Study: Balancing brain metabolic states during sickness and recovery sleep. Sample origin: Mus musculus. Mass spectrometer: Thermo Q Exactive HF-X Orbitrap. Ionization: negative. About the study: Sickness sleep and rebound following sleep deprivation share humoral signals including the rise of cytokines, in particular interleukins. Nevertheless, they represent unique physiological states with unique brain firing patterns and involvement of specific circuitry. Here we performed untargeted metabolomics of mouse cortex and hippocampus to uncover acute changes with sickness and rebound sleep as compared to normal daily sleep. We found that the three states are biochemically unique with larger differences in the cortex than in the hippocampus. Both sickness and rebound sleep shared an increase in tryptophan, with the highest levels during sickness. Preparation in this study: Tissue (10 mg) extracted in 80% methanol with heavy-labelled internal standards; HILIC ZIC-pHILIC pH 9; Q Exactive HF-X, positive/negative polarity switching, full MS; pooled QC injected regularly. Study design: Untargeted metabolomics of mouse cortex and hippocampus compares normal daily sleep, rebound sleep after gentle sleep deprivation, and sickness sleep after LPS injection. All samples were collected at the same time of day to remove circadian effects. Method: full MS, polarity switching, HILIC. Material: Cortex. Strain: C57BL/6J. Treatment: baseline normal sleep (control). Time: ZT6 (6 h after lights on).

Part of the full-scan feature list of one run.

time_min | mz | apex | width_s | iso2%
1.62 | 283.3058 | 8.1e5 | 7 | -
1.62 | 391.2854 | 5.7e5 | 10 | -
1.62 | 229.1557 | 5.4e5 | 8 | -
1.62 | 76.9700 | 5.0e5 | 77 | -
1.62 | 215.1106 | 4.7e5 | 7 | -
1.62 | 255.2268 | 4.5e5 | 6 | -
1.62 | 163.1128 | 3.0e5 | 11 | -
1.62 | 261.1277 | 2.7e5 | 8 | -
1.64 | 112.9855 | 2.8e6 | 8 | -
1.64 | 462.2991 | 2.1e6 | 13 | -
1.64 | 500.2784 | 1.7e6 | 12 | -
1.64 | 241.0847 | 1.6e6 | 7 | -
1.64 | 480.3095 | 1.3e6 | 15 | -
1.64 | 464.3144 | 6.1e5 | 13 | -
1.64 | 167.1076 | 2.8e5 | 25 | -
1.66 | 283.2754 | 1.6e6 | 21 | -
1.66 | 228.1604 | 9.0e5 | 8 | -
1.66 | 214.0543 | 4.2e5 | 8 | -
1.66 | 431.2285 | 3.3e5 | 9 | -
1.66 | 207.0121 | 2.8e5 | 10 | -
1.68 | 478.2939 | 2.4e6 | 11 | -
1.68 | 171.1026 | 2.1e6 | 21 | -
1.68 | 113.0607 | 5.0e5 | 15 | -
1.68 | 193.0505 | 4.3e5 | 8 | -
1.68 | 183.1025 | 2.9e5 | 23 | -
1.68 | 166.0510 | 2.8e5 | 41 | -
1.70 | 311.6540 | 4.7e5 | 12 | -
1.70 | 628.3263 | 3.1e5 | 8 | -
1.71 | 452.2784 | 1.5e6 | 10 | -
1.71 | 300.1815 | 1.5e6 | 7 | -
1.71 | 199.0070 | 6.1e5 | 8 | -
1.71 | 436.2833 | 6.0e5 | 12 | -
1.71 | 357.2031 | 5.9e5 | 8 | -
1.71 | 149.0607 | 5.8e5 | 16 | -
1.71 | 189.1132 | 4.9e5 | 7 | -
1.71 | 463.2832 | 4.8e5 | 9 | -
1.71 | 300.1578 | 3.6e5 | 8 | -
1.71 | 604.3260 | 3.4e5 | 7 | -
1.71 | 199.7694 | 2.9e5 | 9 | -
1.73 | 584.3576 | 1.6e6 | 9 | -
1.73 | 137.0243 | 1.3e6 | 7 | -
1.73 | 437.2672 | 1.3e6 | 9 | -
1.73 | 461.2675 | 6.3e5 | 8 | -
1.73 | 172.9912 | 6.1e5 | 11 | -
1.73 | 403.0199 | 6.0e5 | 7 | -
1.73 | 341.0194 | 5.6e5 | 7 | -
1.73 | 155.0713 | 3.9e5 | 20 | -
1.73 | 522.3567 | 3.2e5 | 8 | -
1.73 | 170.1186 | 2.7e5 | 9 | -
1.75 | 582.3416 | 2.4e6 | 8 | -
1.75 | 157.0869 | 1.6e6 | 10 | -
1.75 | 254.1163 | 1.0e6 | 6 | -
1.75 | 520.3410 | 4.2e5 | 8 | -
1.77 | 435.2514 | 4.1e6 | 9 | -
1.77 | 494.3254 | 1.6e6 | 7 | -
1.77 | 131.0712 | 9.8e5 | 7 | -
1.77 | 214.1449 | 9.1e5 | 4 | -
1.77 | 464.2782 | 7.3e5 | 7 | -
1.77 | 171.0121 | 6.6e5 | 6 | -
1.77 | 208.1029 | 4.0e5 | 4 | -
1.77 | 127.0763 | 3.8e5 | 40 | -
1.77 | 283.2287 | 3.6e5 | 10 | -
1.77 | 468.2492 | 3.5e5 | 6 | -
1.77 | 164.0352 | 3.2e5 | 7 | -
1.77 | 202.1084 | 3.0e5 | 4 | -
1.77 | 125.0607 | 2.8e5 | 21 | -
1.79 | 151.0400 | 1.5e6 | 10 | -
1.79 | 350.1374 | 4.2e5 | 6 | -
1.79 | 195.0976 | 4.2e5 | 4 | -
1.79 | 227.1289 | 3.9e5 | 28 | -
1.79 | 152.9957 | 3.5e5 | 10 | -
1.79 | 139.0400 | 3.4e5 | 17 | -
1.79 | 199.0975 | 3.3e5 | 20 | -
1.79 | 107.0501 | 3.1e5 | 30 | -
1.79 | 180.0193 | 3.1e5 | 6 | -
1.81 | 190.1448 | 4.4e6 | 3 | -
1.81 | 117.0556 | 3.2e6 | 3 | -
1.81 | 85.0295 | 2.6e6 | 6 | -
1.81 | 186.1135 | 1.7e6 | 3 | -
1.81 | 341.2808 | 1.2e6 | 4 | -
1.81 | 135.0451 | 1.2e6 | 6 | -
1.81 | 143.0713 | 1.1e6 | 7 | -
1.81 | 185.0818 | 8.0e5 | 10 | -
1.81 | 173.0818 | 5.5e5 | 4 | -
1.81 | 127.0400 | 5.5e5 | 26 | -
1.81 | 111.0450 | 5.4e5 | 12 | -
1.81 | 159.1026 | 5.3e5 | 9 | -
1.81 | 297.1343 | 4.6e5 | 4 | -
1.81 | 172.0979 | 3.9e5 | 4 | -
1.81 | 99.0087 | 3.9e5 | 15 | -
1.81 | 187.0611 | 3.5e5 | 15 | -
1.81 | 157.0505 | 3.5e5 | 13 | -
1.81 | 165.0556 | 3.3e5 | 17 | -
1.81 | 201.0768 | 3.1e5 | 15 | -
1.81 | 131.0349 | 3.1e5 | 16 | -
1.81 | 141.0556 | 3.0e5 | 7 | -
1.81 | 215.1288 | 2.8e5 | 6 | -
1.83 | 107.0363 | 2.2e6 | 4 | -
1.83 | 73.0294 | 2.2e6 | 41 | -
1.83 | 123.0563 | 1.4e6 | 6 | -
